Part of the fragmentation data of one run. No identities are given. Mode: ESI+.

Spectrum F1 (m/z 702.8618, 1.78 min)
226.9512 | 100; 362.9259 | 19; 158.9640 | 13; 294.9385 | 7; 90.9770 | 7; 430.9132 | 5; 242.9252 | 1

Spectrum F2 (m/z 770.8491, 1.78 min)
226.9511 | 100; 362.9257 | 25; 158.9638 | 13; 430.9137 | 10; 90.9769 | 7; 294.9390 | 6; 334.1793 | 2; 242.9259 | 2; 746.3967 | 1; 334.2162 | 1

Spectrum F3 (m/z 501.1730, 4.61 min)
306.1071 | 100; 501.1726 | 99; 334.0620 | 10; 307.1142 | 8; 334.0220 | 8; 371.1103 | 5; 80.9482 | 4; 271.0898 | 4; 402.4063 | 4; 354.9565 | 4; 278.2261 | 3

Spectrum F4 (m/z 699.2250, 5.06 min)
205.0469 | 100; 699.2238 | 28; 474.1486 | 14; 334.0203 | 7; 669.2152 | 6; 334.0577 | 5; 475.1557 | 3; 334.1526 | 3; 690.4537 | 3; 433.4650 | 3; 145.1931 | 3; 392.1779 | 3; 55.0100 | 3; 197.0424 | 3

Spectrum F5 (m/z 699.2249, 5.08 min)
205.0469 | 100; 699.2203 | 25; 334.0346 | 23; 474.1491 | 15; 333.9967 | 14; 421.7280 | 9; 654.7877 | 8; 82.9464 | 7; 135.9421 | 7; 323.7415 | 7; 75.0859 | 6; 55.0531 | 5; 80.9639 | 5; 50.9091 | 5

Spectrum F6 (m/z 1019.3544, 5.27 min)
337.1064 | 100; 325.1069 | 64; 137.0596 | 61; 175.0752 | 26; 305.0801 | 23; 355.1160 | 18; 323.1279 | 18; 334.0531 | 18; 291.1005 | 16; 201.0540 | 15; 161.0588 | 14; 307.0953 | 13; 163.0750 | 13; 487.1573 | 12; 337.1445 | 10; 746.4886 | 10; 339.1234 | 9; 469.1496 | 9; 421.7295 | 9; 517.1721 | 8; 311.1263 | 8; 151.0384 | 8

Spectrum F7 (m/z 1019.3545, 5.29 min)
337.1068 | 100; 137.0594 | 74; 325.1054 | 66; 305.0810 | 20; 323.1282 | 20; 334.0700 | 20; 175.0747 | 19; 291.1002 | 19; 201.0538 | 18; 161.0589 | 15; 339.1230 | 15; 355.1175 | 14; 163.0752 | 13; 334.0269 | 12; 311.1274 | 10; 550.5090 | 8; 746.4990 | 8; 150.0334 | 7; 277.0847 | 6; 421.7461 | 6; 189.0554 | 6; 124.8313 | 6

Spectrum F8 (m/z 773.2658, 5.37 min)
355.1171 | 100; 323.0905 | 56; 153.0545 | 40; 367.1161 | 40; 181.0495 | 36; 335.0904 | 24; 225.0758 | 21; 334.0669 | 19; 167.0700 | 18; 334.0294 | 12; 746.4744 | 8; 411.7628 | 6; 271.1103 | 6; 310.1266 | 6; 140.0977 | 5; 132.9266 | 5; 82.9327 | 5

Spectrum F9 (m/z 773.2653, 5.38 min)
355.1170 | 100; 323.0912 | 50; 153.0546 | 45; 367.1168 | 38; 181.0491 | 33; 335.0921 | 24; 167.0699 | 21; 225.0749 | 21; 385.1276 | 11; 337.1055 | 9; 349.1078 | 8; 245.0810 | 6; 369.1341 | 6; 179.0704 | 5; 295.0972 | 5; 215.0699 | 5; 207.0642 | 4; 193.0490 | 4; 166.8191 | 4; 165.0550 | 3; 297.8795 | 3

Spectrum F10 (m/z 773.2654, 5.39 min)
355.1169 | 100; 323.0912 | 52; 153.0544 | 37; 181.0498 | 35; 367.1180 | 32; 335.0910 | 26; 167.0705 | 17; 385.1263 | 12; 337.1067 | 11; 225.0761 | 11; 295.0939 | 8; 634.4778 | 7; 369.1320 | 7; 407.7900 | 7; 331.7640 | 7; 247.9283 | 7; 378.3037 | 6; 453.0835 | 6; 217.9104 | 6; 160.8241 | 5; 56.0219 | 4

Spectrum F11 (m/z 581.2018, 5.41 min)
355.1172 | 100; 323.0907 | 98; 153.0545 | 78; 151.0390 | 37; 367.1161 | 19; 551.1515 | 17; 339.1233 | 15; 351.1219 | 14; 295.0964 | 12; 334.0360 | 11; 338.1145 | 10; 563.1559 | 9; 335.0904 | 9; 245.0804 | 9; 337.1081 | 8; 349.1066 | 7; 334.0753 | 7; 178.0628 | 6; 323.1284 | 6; 307.0956 | 5; 385.1287 | 5; 277.0854 | 5

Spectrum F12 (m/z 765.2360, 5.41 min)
765.2338 | 100; 570.1706 | 55; 391.1140 | 29; 571.1791 | 26; 334.0374 | 17; 569.1617 | 15; 541.1635 | 12; 334.0732 | 12; 417.1153 | 10; 82.9371 | 10; 377.1021 | 10; 735.2168 | 9; 555.1410 | 8; 617.8752 | 8; 334.0026 | 7; 334.1382 | 7; 708.3483 | 7; 223.1169 | 6; 266.8633 | 6

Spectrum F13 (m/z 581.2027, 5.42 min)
323.0908 | 100; 355.1168 | 85; 153.0546 | 72; 151.0386 | 32; 334.0150 | 16; 334.0556 | 13; 367.1156 | 12; 339.1219 | 12; 295.0966 | 11; 353.1020 | 9; 245.0802 | 9; 351.1219 | 8; 550.4907 | 7; 262.7394 | 7; 295.9175 | 7; 350.1172 | 7; 271.0968 | 6; 337.1050 | 6; 192.2188 | 6; 177.0540 | 5; 127.9957 | 5; 54.9404 | 5

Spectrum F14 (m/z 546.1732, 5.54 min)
335.0908 | 100; 367.1165 | 63; 368.1238 | 40; 337.1055 | 25; 366.1088 | 19; 340.1295 | 19; 334.0818 | 14; 323.0923 | 11; 334.0432 | 10; 546.1726 | 9; 292.0733 | 9; 307.0988 | 8; 384.1216 | 7; 271.1228 | 6; 421.8149 | 6; 152.8875 | 5; 82.9302 | 5; 251.8251 | 5; 140.9666 | 5; 122.0683 | 5; 119.8813 | 4; 57.9558 | 4

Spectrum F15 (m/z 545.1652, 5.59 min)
339.1222 | 100; 367.1168 | 65; 545.1616 | 62; 292.0727 | 45; 335.0919 | 24; 323.0908 | 23; 365.1019 | 23; 307.0963 | 19; 383.1098 | 15; 324.0992 | 14; 321.0748 | 13; 265.0849 | 12; 440.1455 | 12; 351.0866 | 11; 336.0979 | 10; 355.1175 | 9; 264.0770 | 8; 279.1013 | 8; 513.1710 | 7; 369.0974 | 6; 85.0289 | 6; 327.1229 | 6

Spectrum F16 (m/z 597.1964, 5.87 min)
339.0855 | 100; 153.0544 | 97; 371.1114 | 79; 151.0390 | 29; 311.0908 | 19; 334.1519 | 15; 261.0757 | 12; 334.1108 | 11; 383.1123 | 9; 283.0947 | 8; 337.2721 | 7; 421.8696 | 7; 111.0445 | 7; 367.2068 | 5; 95.9712 | 5; 66.9071 | 4

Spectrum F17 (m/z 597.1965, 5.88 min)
339.0859 | 100; 153.0542 | 83; 371.1125 | 58; 334.1168 | 26; 151.0390 | 16; 337.2737 | 12; 383.1154 | 12; 421.8403 | 12; 311.0892 | 11; 261.0739 | 11; 334.0796 | 9; 258.8115 | 8; 550.5192 | 8; 197.9879 | 7; 271.1628 | 7; 160.8428 | 7; 84.1087 | 6; 82.9527 | 6

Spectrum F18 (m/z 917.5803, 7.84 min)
639.2785 | 100; 579.2606 | 69; 917.5681 | 52; 607.2540 | 40; 885.5502 | 36; 565.2440 | 29; 552.2650 | 20; 621.2335 | 20; 503.2450 | 18; 606.2468 | 15; 521.2522 | 13; 551.2689 | 12; 580.2720 | 10; 799.5543 | 9; 517.2221 | 8; 899.5297 | 8; 547.2312 | 7; 595.2559 | 7; 589.2353 | 7; 535.2330 | 5; 561.2164 | 4; 858.5607 | 4

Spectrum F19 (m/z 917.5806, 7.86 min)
639.2789 | 100; 579.2618 | 63; 917.5690 | 50; 607.2543 | 45; 565.2434 | 37; 885.5520 | 36; 621.2319 | 18; 552.2639 | 18; 503.2440 | 16; 606.2455 | 14; 521.2546 | 13; 517.2227 | 11; 551.2617 | 11; 547.2332 | 10; 799.5506 | 9; 638.2665 | 9; 580.2654 | 8; 595.2531 | 7; 611.2505 | 7; 899.5172 | 6; 535.2350 | 5; 589.2471 | 5

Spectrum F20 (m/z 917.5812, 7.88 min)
639.2806 | 100; 579.2613 | 66; 917.5707 | 47; 607.2538 | 38; 565.2443 | 33; 885.5515 | 28; 552.2809 | 22; 503.2433 | 20; 621.2324 | 16; 606.2470 | 14; 521.2552 | 13; 580.2690 | 11; 551.2700 | 10; 547.2331 | 9; 799.5461 | 9; 899.5264 | 7; 595.2589 | 7; 517.2229 | 6; 589.2375 | 5; 858.5610 | 5; 520.2484 | 4; 620.2273 | 4

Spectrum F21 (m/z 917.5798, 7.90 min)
639.2805 | 100; 579.2614 | 58; 917.5715 | 48; 607.2548 | 41; 885.5518 | 35; 565.2441 | 32; 503.2430 | 21; 552.2687 | 21; 606.2437 | 14; 521.2520 | 13; 621.2330 | 12; 551.2700 | 10; 580.2715 | 8; 547.2358 | 7; 799.5496 | 7; 595.2555 | 6; 899.5312 | 6; 858.5563 | 5; 520.2481 | 5; 517.2219 | 5; 638.2664 | 4; 589.2440 | 4

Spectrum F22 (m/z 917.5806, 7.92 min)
639.2806 | 100; 579.2612 | 60; 917.5720 | 58; 607.2540 | 43; 885.5508 | 37; 565.2441 | 32; 503.2441 | 20; 552.2631 | 18; 621.2358 | 15; 521.2566 | 14; 606.2429 | 13; 551.2687 | 12; 580.2706 | 10; 547.2330 | 9; 799.5474 | 7; 899.5286 | 6; 595.2515 | 6; 858.5544 | 5; 517.2198 | 5; 480.2500 | 5; 520.2446 | 5; 535.2369 | 4

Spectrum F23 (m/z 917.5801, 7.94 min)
639.2805 | 100; 579.2604 | 68; 917.5712 | 47; 607.2543 | 42; 565.2438 | 29; 885.5502 | 28; 552.2771 | 18; 503.2425 | 17; 606.2457 | 15; 621.2318 | 12; 521.2544 | 12; 551.2711 | 10; 799.5488 | 9; 580.2687 | 9; 547.2321 | 8; 858.5591 | 5; 899.5257 | 5; 517.2198 | 4; 480.2470 | 4; 638.2693 | 4; 520.2446 | 4; 595.2558 | 4

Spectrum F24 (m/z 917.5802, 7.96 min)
639.2801 | 100; 579.2612 | 68; 917.5722 | 50; 607.2538 | 44; 885.5524 | 35; 565.2437 | 32; 503.2435 | 21; 552.2776 | 19; 551.2717 | 15; 606.2464 | 15; 621.2344 | 15; 580.2670 | 13; 521.2580 | 13; 799.5512 | 10; 547.2319 | 10; 858.5615 | 7; 535.2338 | 6; 517.2228 | 6; 638.2635 | 6; 595.2509 | 6; 899.5309 | 5; 589.2357 | 5

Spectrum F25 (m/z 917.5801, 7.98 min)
639.2809 | 100; 579.2614 | 64; 917.5723 | 48; 607.2538 | 40; 885.5508 | 35; 565.2438 | 32; 552.2781 | 22; 503.2428 | 22; 521.2541 | 14; 606.2462 | 13; 621.2324 | 13; 551.2582 | 11; 799.5548 | 10; 580.2687 | 10; 547.2316 | 6; 858.5602 | 6; 517.2230 | 6; 480.2500 | 5; 638.2649 | 5; 520.2464 | 5; 899.5303 | 5; 595.2523 | 4

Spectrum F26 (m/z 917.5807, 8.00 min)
639.2812 | 100; 579.2601 | 67; 917.5717 | 52; 607.2540 | 39; 565.2444 | 34; 885.5515 | 31; 552.2792 | 22; 503.2437 | 21; 606.2459 | 15; 621.2325 | 13; 551.2695 | 11; 521.2565 | 10; 580.2713 | 9; 799.5544 | 7; 858.5693 | 7; 547.2337 | 7; 517.2223 | 6; 638.2604 | 6; 535.2322 | 5; 561.2136 | 4; 480.2521 | 4; 595.2523 | 4

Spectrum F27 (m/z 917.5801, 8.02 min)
639.2804 | 100; 579.2607 | 68; 917.5707 | 55; 607.2543 | 41; 885.5516 | 38; 565.2444 | 33; 552.2770 | 22; 503.2439 | 21; 606.2478 | 15; 551.2571 | 11; 521.2555 | 11; 621.2311 | 10; 799.5518 | 9; 547.2345 | 8; 580.2678 | 8; 858.5579 | 6; 595.2540 | 5; 899.5269 | 4; 638.2598 | 4; 535.2288 | 4; 480.2479 | 4; 517.2201 | 4

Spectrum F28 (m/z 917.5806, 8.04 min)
639.2805 | 100; 579.2609 | 67; 917.5703 | 48; 607.2546 | 44; 565.2441 | 34; 885.5498 | 34; 552.2770 | 23; 503.2439 | 20; 606.2474 | 15; 521.2519 | 15; 621.2322 | 13; 551.2548 | 12; 547.2325 | 11; 580.2682 | 11; 799.5475 | 8; 517.2192 | 6; 638.2664 | 6; 899.5255 | 6; 465.2272 | 5; 480.2485 | 4; 858.5546 | 4; 520.2437 | 4

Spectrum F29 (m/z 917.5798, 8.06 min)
639.2808 | 100; 579.2611 | 54; 917.5726 | 46; 607.2538 | 36; 885.5506 | 32; 565.2430 | 29; 503.2436 | 22; 552.2788 | 18; 606.2453 | 15; 521.2558 | 13; 621.2347 | 11; 551.2704 | 10; 547.2336 | 9; 580.2711 | 8; 799.5528 | 8; 517.2199 | 8; 858.5637 | 6; 480.2489 | 5; 535.2337 | 4; 520.2432 | 4; 595.2512 | 4; 465.2276 | 3

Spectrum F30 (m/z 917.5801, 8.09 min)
639.2811 | 100; 579.2611 | 57; 917.5722 | 52; 607.2546 | 43; 885.5488 | 35; 565.2449 | 31; 503.2435 | 20; 552.2779 | 20; 606.2460 | 16; 621.2328 | 14; 521.2559 | 13; 551.2685 | 12; 580.2670 | 10; 799.5493 | 10; 547.2314 | 8; 858.5673 | 7; 517.2197 | 5; 520.2424 | 4; 535.2330 | 4; 638.2688 | 4; 561.2073 | 4; 480.2487 | 4

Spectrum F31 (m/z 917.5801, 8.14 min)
639.2811 | 100; 579.2612 | 62; 917.5709 | 50; 607.2540 | 40; 885.5519 | 37; 565.2438 | 35; 503.2439 | 21; 552.2644 | 18; 606.2474 | 14; 551.2689 | 12; 521.2547 | 11; 621.2330 | 11; 580.2715 | 10; 799.5461 | 9; 547.2371 | 7; 638.2607 | 5; 517.2181 | 5; 520.2431 | 5; 858.5594 | 4; 561.2091 | 4; 899.5262 | 4; 589.2382 | 4

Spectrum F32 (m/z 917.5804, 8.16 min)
639.2808 | 100; 579.2610 | 66; 917.5705 | 56; 607.2546 | 43; 565.2435 | 41; 885.5509 | 36; 552.2780 | 22; 503.2433 | 21; 606.2445 | 16; 621.2322 | 13; 551.2704 | 13; 521.2546 | 13; 580.2689 | 11; 799.5443 | 7; 547.2296 | 6; 638.2595 | 6; 858.5570 | 6; 517.2215 | 6; 480.2461 | 5; 595.2485 | 4; 520.2419 | 4; 465.2249 | 4

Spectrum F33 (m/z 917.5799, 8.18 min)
639.2809 | 100; 579.2609 | 59; 917.5686 | 53; 885.5520 | 36; 607.2545 | 35; 565.2446 | 32; 503.2434 | 20; 552.2782 | 19; 551.2708 | 15; 606.2458 | 13; 621.2308 | 11; 521.2519 | 9; 799.5488 | 9; 547.2348 | 8; 580.2737 | 8; 517.2190 | 5; 595.2520 | 4; 638.2674 | 4; 858.5526 | 4; 465.2262 | 3; 899.5228 | 3; 535.2297 | 3

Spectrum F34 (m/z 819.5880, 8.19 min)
655.5410 | 100; 819.5842 | 96; 187.0367 | 15; 801.5779 | 8; 639.5447 | 7; 193.1186 | 5; 135.0799 | 4; 184.0728 | 3; 637.5278 | 3; 325.1792 | 2; 270.2812 | 2; 121.1013 | 2; 632.0114 | 2; 552.6445 | 2; 353.1677 | 2; 317.0288 | 2; 176.8951 | 2

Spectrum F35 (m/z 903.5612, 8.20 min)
625.2650 | 100; 607.2540 | 57; 903.5565 | 51; 565.2434 | 47; 538.2570 | 43; 537.2490 | 43; 575.2665 | 28; 661.3007 | 26; 503.2424 | 18; 885.5486 | 18; 547.2293 | 16; 581.2764 | 14; 521.2532 | 12; 624.2562 | 12; 606.2430 | 11; 515.2432 | 10; 593.2363 | 9; 520.2465 | 9; 492.2581 | 6; 597.2696 | 5; 519.2362 | 4; 566.2485 | 4

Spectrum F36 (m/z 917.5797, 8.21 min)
639.2811 | 100; 579.2600 | 56; 917.5677 | 48; 607.2543 | 37; 565.2439 | 32; 885.5493 | 31; 503.2437 | 20; 552.2769 | 19; 606.2458 | 17; 551.2691 | 15; 521.2533 | 13; 580.2653 | 11; 621.2308 | 9; 547.2305 | 9; 799.5537 | 8; 638.2603 | 5; 517.2181 | 5; 595.2480 | 4; 480.2491 | 4; 858.5574 | 3; 465.2246 | 3; 545.2167 | 3

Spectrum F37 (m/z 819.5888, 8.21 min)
421.2317 | 100; 819.5861 | 51; 655.5405 | 50; 321.1433 | 12; 187.0363 | 7; 146.9817 | 5; 801.5742 | 5; 193.1189 | 4; 639.5427 | 3; 637.5322 | 2; 177.0881 | 2; 515.3138 | 1; 203.0441 | 1; 447.2455 | 1; 221.0536 | 1; 637.3602 | 1; 585.4725 | 1; 218.0880 | 1; 184.0723 | 1; 510.6928 | 1

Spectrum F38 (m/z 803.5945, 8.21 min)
803.5922 | 100; 639.5469 | 57; 187.0363 | 44; 184.0727 | 3; 663.4853 | 2; 81.0701 | 2; 125.0971 | 2; 109.1004 | 2; 106.9157 | 2; 79.9337 | 2; 59.0826 | 1

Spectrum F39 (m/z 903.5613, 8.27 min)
625.2643 | 100; 903.5575 | 50; 607.2540 | 49; 565.2437 | 46; 538.2565 | 40; 537.2487 | 39; 661.2993 | 28; 575.2670 | 25; 503.2446 | 18; 885.5497 | 18; 547.2284 | 15; 606.2424 | 14; 581.2758 | 14; 520.2468 | 12; 624.2560 | 11; 521.2563 | 11; 515.2432 | 9; 593.2390 | 9; 519.2341 | 4; 492.2495 | 4; 473.2296 | 4; 597.2686 | 3

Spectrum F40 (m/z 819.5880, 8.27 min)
819.5861 | 100; 655.5410 | 95; 421.2314 | 25; 187.0361 | 15; 801.5804 | 9; 639.5424 | 5; 193.1192 | 5; 515.3117 | 3; 637.5242 | 3; 95.0855 | 3; 746.4283 | 2; 321.1423 | 2; 177.0880 | 2; 377.2143 | 2; 81.0701 | 2; 82.9364 | 2; 367.6859 | 2; 147.1175 | 2; 574.5357 | 2; 375.0490 | 2; 123.0399 | 2; 288.1934 | 2

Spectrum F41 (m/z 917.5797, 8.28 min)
639.2807 | 100; 579.2604 | 61; 917.5679 | 52; 607.2556 | 38; 565.2444 | 31; 885.5511 | 30; 552.2763 | 22; 503.2433 | 17; 521.2527 | 13; 551.2704 | 13; 606.2471 | 12; 799.5503 | 10; 621.2267 | 10; 580.2689 | 10; 547.2341 | 7; 638.2620 | 6; 858.5504 | 5; 899.5175 | 5; 595.2496 | 5; 480.2467 | 5; 520.2436 | 4; 517.2164 | 3

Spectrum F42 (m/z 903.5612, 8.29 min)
625.2646 | 100; 607.2537 | 56; 903.5576 | 51; 565.2435 | 43; 538.2564 | 42; 537.2488 | 36; 661.3014 | 28; 575.2668 | 26; 885.5492 | 21; 503.2430 | 20; 581.2762 | 15; 547.2285 | 15; 606.2474 | 13; 624.2549 | 13; 520.2469 | 12; 521.2540 | 11; 515.2436 | 10; 593.2415 | 8; 519.2337 | 7; 492.2485 | 4; 566.2458 | 4; 886.5526 | 3

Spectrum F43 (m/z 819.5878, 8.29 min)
819.5849 | 100; 655.5407 | 100; 421.2323 | 18; 187.0363 | 16; 801.5732 | 11; 639.5416 | 6; 637.5287 | 3; 193.1192 | 3; 515.3106 | 3; 321.1397 | 3; 363.1938 | 2; 670.3997 | 2; 177.0883 | 2; 357.2029 | 2; 295.1291 | 2; 135.1161 | 2; 531.3345 | 2; 95.0854 | 2; 221.1163 | 2; 354.3661 | 2; 81.0703 | 2; 110.8925 | 1

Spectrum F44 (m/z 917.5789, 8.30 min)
639.2812 | 100; 579.2610 | 62; 917.5681 | 60; 607.2538 | 42; 885.5516 | 37; 565.2431 | 32; 503.2437 | 22; 552.2621 | 18; 551.2665 | 15; 606.2472 | 15; 521.2567 | 13; 580.2692 | 11; 547.2293 | 9; 799.5527 | 8; 621.2321 | 8; 858.5541 | 5; 638.2573 | 5; 899.5247 | 4; 465.2238 | 4; 480.2462 | 4; 535.2307 | 3; 595.2529 | 3

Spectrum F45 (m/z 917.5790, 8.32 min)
639.2809 | 100; 579.2608 | 57; 917.5690 | 55; 607.2546 | 39; 565.2443 | 31; 885.5524 | 30; 552.2773 | 19; 503.2426 | 18; 606.2444 | 13; 521.2542 | 12; 580.2668 | 11; 551.2688 | 11; 621.2311 | 9; 799.5443 | 9; 547.2347 | 8; 638.2711 | 6; 480.2496 | 5; 595.2546 | 4; 589.2455 | 3; 465.2250 | 3; 899.5328 | 3; 534.2205 | 3

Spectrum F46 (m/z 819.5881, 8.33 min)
819.5840 | 100; 655.5412 | 98; 187.0368 | 16; 801.5727 | 12; 639.5403 | 6; 637.5286 | 4; 193.1194 | 4; 515.3127 | 3; 421.2309 | 3; 184.0722 | 2; 746.4417 | 2; 447.2477 | 2; 357.1986 | 2; 295.1324 | 2; 203.0299 | 2; 151.0616 | 1

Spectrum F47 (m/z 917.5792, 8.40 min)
639.2807 | 100; 917.5710 | 66; 579.2603 | 62; 607.2551 | 43; 565.2440 | 33; 885.5505 | 32; 503.2434 | 20; 552.2615 | 17; 606.2478 | 17; 521.2531 | 14; 551.2696 | 12; 547.2333 | 8; 621.2320 | 8; 799.5421 | 8; 580.2644 | 7; 858.5535 | 6; 589.2412 | 5; 638.2618 | 5; 517.2155 | 4; 899.5203 | 4; 480.2475 | 3; 520.2447 | 3

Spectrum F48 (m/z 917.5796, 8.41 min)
639.2815 | 100; 579.2613 | 65; 917.5693 | 51; 607.2551 | 36; 885.5526 | 34; 565.2442 | 30; 552.2766 | 22; 503.2446 | 17; 521.2531 | 13; 621.2349 | 12; 606.2445 | 12; 551.2700 | 11; 547.2328 | 9; 580.2676 | 9; 799.5513 | 9; 638.2690 | 6; 517.2228 | 5; 520.2451 | 4; 858.5589 | 4; 589.2448 | 4; 899.5314 | 4; 595.2549 | 3

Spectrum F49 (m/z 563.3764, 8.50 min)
177.0880 | 100; 207.0985 | 99; 253.1403 | 70; 223.1299 | 50; 283.1505 | 25; 329.1925 | 20; 193.1197 | 12; 334.1523 | 10; 369.2250 | 7; 334.1154 | 5; 82.9281 | 4; 131.1073 | 3; 59.0497 | 3; 251.1241 | 3; 269.1733 | 3; 88.9633 | 3; 224.8302 | 3

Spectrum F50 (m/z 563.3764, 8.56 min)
177.0881 | 100; 207.0986 | 98; 253.1405 | 66; 223.1298 | 51; 283.1506 | 25; 329.1907 | 19; 334.1458 | 15; 193.1197 | 13; 334.1041 | 6; 299.1816 | 4; 131.1074 | 4; 187.8695 | 4; 208.8350 | 4; 94.9874 | 3; 113.0291 | 3; 78.8834 | 3

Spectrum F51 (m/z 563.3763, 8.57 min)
207.0986 | 100; 177.0881 | 94; 253.1405 | 57; 223.1296 | 50; 329.1902 | 22; 283.1508 | 19; 334.1439 | 15; 193.1192 | 8; 334.1049 | 8; 299.1809 | 6; 402.4480 | 4; 59.0497 | 4; 91.9471 | 3; 69.9012 | 3

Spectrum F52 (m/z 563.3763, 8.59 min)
207.0986 | 100; 177.0882 | 89; 253.1404 | 71; 223.1301 | 54; 283.1519 | 23; 329.1918 | 20; 334.1228 | 20; 193.1199 | 10; 369.2232 | 6; 299.1837 | 6; 271.1449 | 5; 517.0998 | 5; 82.9284 | 5; 283.1791 | 4; 549.7777 | 4; 491.9389 | 4; 85.9924 | 4; 74.0040 | 3; 60.0571 | 3

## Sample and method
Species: Verbascum thapsus
MS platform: Orbitrap Fusion
Material: stem
Setting: botanical garden, adult live plants
Study: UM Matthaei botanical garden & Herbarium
